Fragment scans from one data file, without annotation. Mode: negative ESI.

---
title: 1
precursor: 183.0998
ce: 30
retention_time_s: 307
mz: [139.1100, 97.0630, 85.0632, 112.9827, 123.0784, 116.9924]
ab: [100, 8, 7, 6, 4, 3]

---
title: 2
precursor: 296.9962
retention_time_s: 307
mz: [183.0999, 296.9962, 184.1027, 287.0108, 291.0060, 289.0090, 294.9995, 293.0027, 285.0153, 281.0206]
ab: [100, 38, 8, 8, 4, 4, 3, 3, 3, 1]

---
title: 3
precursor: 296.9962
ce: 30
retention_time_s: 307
mz: [112.9827, 68.9934]
ab: [100, 45]

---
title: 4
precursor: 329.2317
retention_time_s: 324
mz: [329.2318]
ab: [100]

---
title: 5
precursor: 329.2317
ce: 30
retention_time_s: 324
mz: [329.2307]
ab: [100]

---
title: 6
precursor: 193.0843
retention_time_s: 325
mz: [193.0846]
ab: [100]

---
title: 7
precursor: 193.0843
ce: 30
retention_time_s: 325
mz: [193.0843, 90.9306]
ab: [100, 3]

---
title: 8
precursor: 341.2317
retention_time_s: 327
mz: [341.2319]
ab: [100]

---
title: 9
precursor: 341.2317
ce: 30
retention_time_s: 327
mz: [341.2311, 225.1470, 193.1207]
ab: [100, 23, 15]

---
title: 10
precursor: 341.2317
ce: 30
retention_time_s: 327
mz: [341.2315]
ab: [100]

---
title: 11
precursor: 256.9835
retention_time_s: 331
mz: [256.9836, 234.9814, 246.9980, 236.9769, 222.9977, 241.0078, 226.9921, 245.0015, 250.9929, 228.9894, 252.9892, 224.9952, 248.9964, 230.9878, 239.0092, 243.0030, 237.0133, 221.0011, 232.9818, 235.9839]
ab: [100, 29, 12, 8, 8, 7, 7, 6, 6, 5, 5, 4, 4, 4, 4, 4, 3, 2, 2, 2]

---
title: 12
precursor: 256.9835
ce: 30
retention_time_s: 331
mz: [92.9930, 236.9758, 140.9940, 208.9818, 256.9821]
ab: [100, 64, 48, 41, 23]

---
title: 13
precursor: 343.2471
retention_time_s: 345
mz: [343.2474]
ab: [100]

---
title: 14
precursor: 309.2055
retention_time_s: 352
mz: [309.2056, 291.1947, 292.1983]
ab: [100, 13, 2]

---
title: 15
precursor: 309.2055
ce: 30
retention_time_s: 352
mz: [291.1951]
ab: [100]

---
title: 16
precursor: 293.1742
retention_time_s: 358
mz: [293.1744]
ab: [100]

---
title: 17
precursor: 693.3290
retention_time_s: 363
mz: [693.3302, 673.2668, 674.2681, 675.2736]
ab: [100, 56, 16, 4]

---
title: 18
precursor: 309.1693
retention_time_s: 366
mz: [309.1693, 249.1108, 250.1146]
ab: [100, 22, 3]

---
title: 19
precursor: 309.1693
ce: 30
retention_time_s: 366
mz: [309.1697, 209.1516]
ab: [100, 47]

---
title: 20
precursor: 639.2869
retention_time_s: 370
mz: [639.2878, 629.2574]
ab: [100, 1]

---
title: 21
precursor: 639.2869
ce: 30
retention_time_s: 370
mz: [101.0584]
ab: [100]

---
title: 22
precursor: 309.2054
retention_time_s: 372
mz: [309.2051]
ab: [100]

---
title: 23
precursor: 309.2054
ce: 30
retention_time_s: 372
mz: [171.0997]
ab: [100]

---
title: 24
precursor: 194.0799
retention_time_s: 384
mz: [194.0801]
ab: [100]

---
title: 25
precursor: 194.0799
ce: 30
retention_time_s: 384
mz: [194.0797, 179.0558]
ab: [100, 2]

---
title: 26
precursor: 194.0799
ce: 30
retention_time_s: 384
mz: [194.0795]
ab: [100]

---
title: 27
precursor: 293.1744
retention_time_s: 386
mz: [293.1746]
ab: [100]

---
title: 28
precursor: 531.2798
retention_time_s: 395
mz: [531.2806, 266.1017, 267.1047]
ab: [100, 8, 1]

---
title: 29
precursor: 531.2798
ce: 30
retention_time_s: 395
mz: [249.1829]
ab: [100]

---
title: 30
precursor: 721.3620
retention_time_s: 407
mz: [721.3635]
ab: [100]
